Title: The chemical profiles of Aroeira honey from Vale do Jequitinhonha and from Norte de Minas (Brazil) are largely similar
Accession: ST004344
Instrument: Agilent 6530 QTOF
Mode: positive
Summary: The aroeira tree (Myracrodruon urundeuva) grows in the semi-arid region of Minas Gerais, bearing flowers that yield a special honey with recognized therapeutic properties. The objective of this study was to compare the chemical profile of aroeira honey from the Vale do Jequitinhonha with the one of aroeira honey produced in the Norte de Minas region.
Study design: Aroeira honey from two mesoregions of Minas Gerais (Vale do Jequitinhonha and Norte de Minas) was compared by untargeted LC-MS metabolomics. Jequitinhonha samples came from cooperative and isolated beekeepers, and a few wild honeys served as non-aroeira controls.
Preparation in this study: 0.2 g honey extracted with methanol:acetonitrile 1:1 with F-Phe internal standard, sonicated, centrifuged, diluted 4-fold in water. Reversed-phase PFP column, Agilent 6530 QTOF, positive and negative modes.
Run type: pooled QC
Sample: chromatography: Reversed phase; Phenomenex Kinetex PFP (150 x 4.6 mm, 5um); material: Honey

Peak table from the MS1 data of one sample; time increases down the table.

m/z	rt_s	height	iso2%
109.944	434	1.2e3	-
125.023	435	1.6e3	-
268.145	435	2.3e3	-
123.117	435	1.7e3	-
289.093	435	1.5e3	-
109.101	435	1.1e3	-
186.149	436	4.4e3	-
133.052	436	2.7e3	-
192.104	436	2.0e3	-
137.965	436	1.5e3	-
315.154	436	1.2e3	-
117.058	436	3.1e3	-
194.117	436	2.4e3	-
166.086	436	1.7e3	-
398.144	436	1.2e3	-
122.066	436	1.1e3	-
200.091	437	2.3e3	-
138.965	437	2.0e3	-
152.903	437	1.2e3	-
222.076	437	1.4e3	-
247.106	437	1.2e3	-
154.087	438	4.0e3	-
395.183	438	1.2e3	-
160.076	438	4.8e3	-
191.118	438	2.5e3	-
200.094	438	1.6e3	-
156.138	438	1.3e3	-
146.060	438	1.1e3	-
208.134	439	3.2e3	-
111.061	439	2.5e3	-
109.045	439	2.3e3	-
123.059	439	1.5e3	-
132.046	439	1.2e3	-
167.050	439	4.0e3	-
123.062	439	1.8e3	-
142.087	439	1.5e3	-
123.098	439	1.3e3	-
297.241	439	1.2e3	-
268.146	440	1.7e3	-
389.178	440	1.4e3	-
114.947	440	1.3e3	-
118.087	440	3.3e3	-
101.039	440	3.0e3	-
103.055	440	2.0e3	-
241.143	440	1.8e3	-
264.128	440	1.7e3	-
223.133	441	2.8e3	-
135.082	441	2.0e3	-
176.071	441	1.6e3	-
190.087	442	3.4e3	-
509.178	442	1.4e3	-
467.204	442	1.1e3	-
141.959	443	1.6e3	-
334.141	443	1.3e3	-
216.979	443	1.3e3	-
104.009	443	1.1e3	-
128.144	444	3.0e3	-
145.077	444	1.8e3	-
247.108	444	1.6e3	-
365.108	444	1.4e3	-
316.129	444	1.3e3	-
135.053	445	1.7e3	-
265.024	445	1.5e3	-
258.171	445	1.4e3	-
389.184	445	1.2e3	-
149.059	445	2.9e3	-
305.116	445	1.3e3	-
292.117	446	1.1e3	-
152.982	446	1.5e3	-
297.240	446	1.3e3	-
395.182	447	3.8e3	-
154.050	447	2.9e3	-
159.066	447	2.6e3	-
319.167	447	1.2e3	-
351.082	447	1.1e3	-
222.113	448	2.1e3	-
179.072	448	1.8e3	-
311.074	448	1.8e3	-
120.954	448	1.4e3	-
241.105	449	1.1e3	-
322.129	449	2.3e3	-
414.272	449	1.5e3	-
300.179	450	1.5e3	-
124.040	450	1.2e3	-
289.120	450	1.7e3	-
194.117	450	1.7e3	-
329.174	450	1.5e3	-
109.944	450	1.2e3	-
303.146	450	1.1e3	-
308.114	451	2.1e3	-
135.044	451	1.2e3	-
255.268	451	1.1e3	-
146.061	451	5.0e3	-
313.130	451	3.7e3	-
328.134	451	1.2e3	-
108.080	451	1.1e3	-
189.077	452	1.5e3	-
151.029	452	1.2e3	-
104.009	452	1.1e3	-
317.113	452	1.1e3	-
414.270	452	1.6e3	-
373.184	453	4.3e3	-
244.943	453	1.8e3	-
167.034	453	1.3e3	-
185.111	453	1.2e3	-
367.101	453	5.1e3	-
137.060	454	3.6e3	-
310.095	454	2.2e3	-
122.067	454	1.4e3	-
362.125	454	1.1e3	-
128.071	454	2.9e3	-
165.055	454	1.9e3	-
109.066	454	1.7e3	-
545.126	454	1.6e3	-
327.108	454	1.6e3	-
170.996	454	1.5e3	-
134.943	454	1.4e3	-
126.950	454	1.3e3	-
441.803	454	1.3e3	-
281.102	455	1.2e3	-
136.076	455	4.9e3	-
502.192	455	2.1e3	-
185.114	456	1.1e3	-
134.097	456	1.8e3	-
241.946	456	1.6e3	-
303.148	456	1.2e3	-
118.918	457	3.4e3	-
353.303	457	1.3e3	-
140.957	457	1.3e3	-
227.128	457	1.3e3	-
245.080	457	1.1e3	-
202.087	457	1.4e3	-
217.107	457	1.3e3	-
298.098	458	1.3e3	-
134.893	458	1.6e3	-
323.071	458	1.2e3	-
291.137	459	3.0e3	-
291.133	459	3.6e3	-
398.182	460	1.5e3	-
147.092	460	1.2e3	-
150.092	460	2.2e3	-
161.064	460	1.7e3	-
105.034	460	1.4e3	-
178.086	460	1.1e3	-
334.129	461	3.3e3	-
208.097	461	1.8e3	-
264.124	461	1.2e3	-
165.103	461	4.8e3	-
127.039	461	2.2e3	-
311.136	462	1.1e3	-
294.134	462	4.9e3	-
273.185	462	1.6e3	-
389.176	462	1.5e3	-
281.138	462	1.4e3	-
153.139	463	2.6e3	-
152.903	463	1.2e3	-
367.101	463	5.0e3	-
312.145	463	3.4e3	-
461.159	463	1.3e3	-
275.106	464	1.8e3	-
161.063	464	1.8e3	-
402.116	464	1.2e3	-
146.061	465	2.1e3	-
265.023	465	1.6e3	-
529.154	466	5.0e3	-
309.098	466	3.2e3	-
350.125	466	1.5e3	-
290.160	466	4.4e3	-
320.183	466	2.1e3	-
116.931	466	1.9e3	-
165.056	466	1.3e3	-
381.144	467	2.5e3	-
308.169	467	2.2e3	-
113.964	467	3.9e3	-
140.955	467	1.1e3	-
131.930	468	4.9e3	-
367.151	468	1.5e3	-
247.109	468	3.3e3	-
279.160	468	1.6e3	-
188.107	469	1.9e3	-
265.027	469	1.5e3	-
121.029	469	3.0e3	-
275.111	469	2.3e3	-
315.157	469	1.9e3	-
109.101	469	1.5e3	-
261.045	469	1.4e3	-
234.113	469	1.2e3	-
143.032	469	1.1e3	-
149.058	470	2.3e3	-
414.271	470	1.8e3	-
232.136	470	1.7e3	-
257.091	470	1.6e3	-
164.106	470	1.4e3	-
105.033	470	1.2e3	-
253.110	470	1.5e3	-
943.992	470	1.3e3	-
319.130	471	4.3e3	-
151.113	471	1.2e3	-
158.060	471	2.3e3	-
167.032	471	1.9e3	-
